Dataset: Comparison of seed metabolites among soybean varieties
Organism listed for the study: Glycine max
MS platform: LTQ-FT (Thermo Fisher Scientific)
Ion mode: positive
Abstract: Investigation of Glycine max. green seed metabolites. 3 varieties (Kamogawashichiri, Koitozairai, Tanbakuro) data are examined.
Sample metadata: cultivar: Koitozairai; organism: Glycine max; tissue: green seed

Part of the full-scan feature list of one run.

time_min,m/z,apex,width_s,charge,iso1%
0.33,380.032,8.2e3,47,-,-
0.37,235.180,1.2e4,45,-,-
0.91,235.181,1.1e4,29,-,-
1.30,380.032,6.6e3,25,-,-
1.43,235.181,8.8e3,46,-,-
3.63,235.180,6.5e3,65,-,-
4.83,562.337,1.1e4,11,2,77
4.93,197.041,1.1e4,14,-,-
4.93,192.061,9.3e3,21,-,-
4.93,562.337,8.6e3,22,2,94
4.97,265.015,1.6e4,18,-,-
4.97,266.018,6.9e3,6,-,-
5.00,197.042,8.5e3,10,-,-
5.00,192.063,7.0e3,16,-,-
5.03,266.016,1.0e4,16,-,-
5.06,197.041,1.2e4,10,-,-
5.06,192.062,9.8e3,18,-,-
5.31,1101.700,1.1e4,14,1,72
5.50,1139.655,3.9e4,28,1,71
5.54,710.750,7.2e3,9,-,-
5.61,206.885,8.7e3,16,-,-
5.65,710.655,3.0e4,13,-,-
5.65,458.770,2.5e4,13,-,-
5.65,374.809,2.2e4,13,-,-
5.65,290.847,1.8e4,18,-,-
5.65,628.692,1.6e4,11,-,-
5.65,544.730,1.4e4,15,-,-
5.65,460.768,1.3e4,13,-,-
5.65,794.616,1.3e4,13,1,34
5.65,712.653,1.3e4,11,-,-
5.65,626.693,1.2e4,13,-,-
5.65,542.731,1.1e4,13,-,-
5.65,878.577,1.0e4,11,-,-
5.65,962.540,8.8e3,11,1,37
5.65,206.886,8.4e3,15,-,-
5.65,880.576,7.5e3,11,-,-
5.65,753.636,6.6e3,8,-,-
5.76,381.080,2.3e4,9,-,-
5.79,475.178,1.1e4,7,-,-
5.83,476.162,1.6e4,10,-,-
5.96,810.417,7.7e3,21,2,75
6.07,652.233,6.7e3,13,-,-
6.14,564.214,9.0e4,9,1,12
6.14,814.283,4.3e4,12,1,33
6.14,504.193,1.7e4,12,1,20
6.14,814.238,9.1e3,9,-,-
6.14,814.311,6.5e3,7,-,-
6.18,417.160,7.7e3,7,-,-
6.22,505.177,2.2e4,10,1,45
6.22,705.185,1.8e4,12,1,21
6.22,487.166,1.1e4,10,-,-
6.22,847.293,9.7e3,8,1,26
6.22,684.256,9.5e3,10,-,-
6.31,490.177,1.5e4,15,1,14
6.31,519.178,7.0e3,10,-,-
6.35,723.196,1.0e4,12,1,24
6.39,664.801,1.1e4,7,-,-
6.39,522.203,6.7e3,29,-,-
6.43,685.241,1.3e4,23,1,38
6.43,343.123,7.2e3,15,-,-
6.46,667.230,1.4e4,16,-,-
6.50,325.113,2.6e4,15,1,23
6.50,381.080,2.6e4,37,1,10
6.50,649.219,1.3e4,13,1,22
6.50,487.166,8.3e3,13,-,-
6.53,360.150,2.0e4,39,-,-
6.57,264.071,3.0e4,13,1,13
6.60,504.193,1.4e4,9,1,20
6.72,702.267,2.4e4,21,1,30
6.88,517.225,3.6e4,13,-,-
6.96,664.117,2.3e4,6,-,-
6.98,492.157,2.0e4,8,-,-
7.09,1139.655,7.7e3,18,1,76
7.17,322.107,1.1e4,14,-,-
11.27,322.107,1.7e4,13,1,17
11.65,304.150,3.0e4,11,-,-
12.10,641.191,2.0e5,8,1,26
12.10,321.099,1.2e5,8,2,29
12.10,641.205,3.1e4,8,1,26
12.10,321.092,2.2e4,8,2,22
12.10,322.097,7.7e3,8,2,42
12.10,320.592,7.4e3,8,-,-
12.10,320.589,6.9e3,8,1,36
12.13,641.180,1.7e4,13,-,-
13.23,485.140,2.2e4,20,1,20
13.91,624.287,8.5e3,15,1,27
14.16,311.124,7.0e4,11,1,8
14.16,311.117,1.1e4,11,1,12
14.16,311.127,1.1e4,11,1,16
14.16,621.241,7.0e3,11,-,-
14.41,220.118,6.8e3,8,-,-
14.64,235.180,6.8e3,79,-,-
14.83,235.180,7.3e3,17,-,-
15.03,702.331,1.8e4,12,1,31
15.07,773.368,3.3e4,12,1,40
15.22,1118.724,9.8e3,250,-,-
15.27,235.181,7.6e3,11,-,-
15.31,434.165,1.6e4,11,1,36
15.74,235.180,7.6e3,58,-,-
15.93,406.164,6.8e3,12,-,-
16.08,235.180,7.3e3,20,1,22
16.22,462.234,7.8e3,10,-,-
16.22,235.181,6.7e3,20,1,24
16.26,205.096,5.4e4,15,1,8
16.29,649.297,2.3e5,8,1,32
16.29,649.268,3.7e4,8,1,37
16.29,649.314,2.9e4,8,1,46
16.29,324.642,1.4e4,8,-,-
16.32,205.097,1.7e5,8,1,3
16.32,205.094,2.8e4,10,1,15
16.32,246.124,1.9e4,10,-,-
16.32,206.101,1.5e4,10,-,-
16.32,1305.792,7.8e3,14,1,100
16.35,409.188,4.3e4,10,1,26
16.35,246.125,2.2e4,12,-,-
16.35,409.194,1.5e4,8,-,-
16.35,205.093,1.2e4,14,1,22
16.35,409.175,1.0e4,8,-,-
16.35,409.199,9.8e3,8,-,-
16.35,102.548,8.8e3,8,-,-
16.39,205.098,1.2e5,8,1,4
16.39,205.100,2.9e4,12,1,16
16.39,205.101,1.6e4,10,-,-
16.39,206.100,1.5e4,12,-,-
16.67,565.176,4.7e4,11,1,19
16.67,235.180,8.2e3,21,1,16
16.76,435.129,3.0e4,11,1,13
16.90,464.140,7.6e3,11,-,-
17.08,295.129,4.1e4,10,1,2
17.08,295.123,9.2e3,10,1,10
17.08,295.117,6.5e3,10,-,-
17.12,727.256,1.4e4,10,-,-
17.16,433.134,4.6e4,7,1,12
17.16,378.035,8.9e3,638,-,-
17.16,433.141,6.6e3,10,-,-
17.20,235.181,7.6e3,10,1,19
17.29,235.180,9.0e3,57,-,-
17.29,380.032,6.8e3,170,-,-
17.48,665.172,1.4e4,11,1,39
17.48,380.032,6.4e3,42,-,-
17.93,235.180,9.0e3,39,-,-
17.97,406.207,6.5e4,12,1,20
17.97,794.381,5.8e4,9,1,39
17.97,777.354,3.8e4,9,1,37
17.97,227.128,2.6e4,12,1,13
17.97,389.180,1.5e4,9,1,19
17.97,759.343,1.2e4,9,-,-
17.97,406.196,1.2e4,12,1,17
17.97,406.214,8.3e3,12,1,29
18.01,389.184,8.1e3,12,1,36
18.22,408.223,7.5e3,11,-,-
18.31,506.193,8.1e3,11,-,-
18.40,235.180,9.1e3,42,-,-
18.40,404.228,6.6e3,11,-,-
18.45,589.250,1.8e4,11,1,36
18.45,606.275,6.7e3,11,-,-
18.49,451.123,3.0e4,11,1,23
18.49,468.150,6.7e3,13,-,-
18.53,235.181,9.7e3,16,1,18
18.53,380.032,7.3e3,41,-,-
18.62,584.256,2.1e4,11,1,19
18.62,405.176,1.2e4,11,-,-
18.67,406.207,1.0e4,11,-,-
18.76,681.166,1.2e4,12,-,-
18.97,549.160,6.7e3,11,-,-
19.01,380.032,6.7e3,20,-,-
19.19,235.181,8.4e3,11,-,-
19.24,624.287,7.8e3,11,1,29
19.28,741.225,1.2e4,8,-,-
19.47,492.208,1.0e4,13,1,21
19.47,235.181,8.6e3,10,-,-
19.59,417.117,8.1e4,9,1,32
19.59,833.229,5.2e4,9,1,43
19.59,611.161,1.8e4,11,1,49
19.59,417.106,1.6e4,9,1,31
19.62,380.032,7.8e3,45,-,-
19.66,235.180,1.1e4,60,1,19
19.66,523.145,7.8e3,12,-,-
19.70,490.228,6.9e3,10,-,-
19.79,614.172,2.2e4,12,1,19
19.79,597.145,1.9e4,12,1,46
19.82,447.128,4.5e4,10,1,36
19.82,893.251,1.6e4,10,-,-
19.82,447.133,1.1e4,10,1,24
19.82,447.115,9.3e3,10,-,-
19.82,447.102,6.7e3,10,-,-
19.99,567.135,1.9e4,14,1,45
19.99,584.162,1.1e4,14,1,23
20.04,235.181,8.2e3,11,1,17
20.08,609.281,2.5e4,853,-,-
20.13,810.917,1.2e4,193,-,-
20.13,697.161,8.1e3,11,-,-
20.26,595.166,1.3e4,11,1,14
20.31,469.181,9.6e3,11,1,26
20.35,382.113,2.8e4,13,1,17
20.35,399.140,1.2e4,10,-,-
20.35,537.124,7.2e3,16,-,-
20.40,978.252,9.3e3,8,-,-
20.44,597.145,4.4e4,13,1,42
20.44,597.121,7.7e3,13,1,30
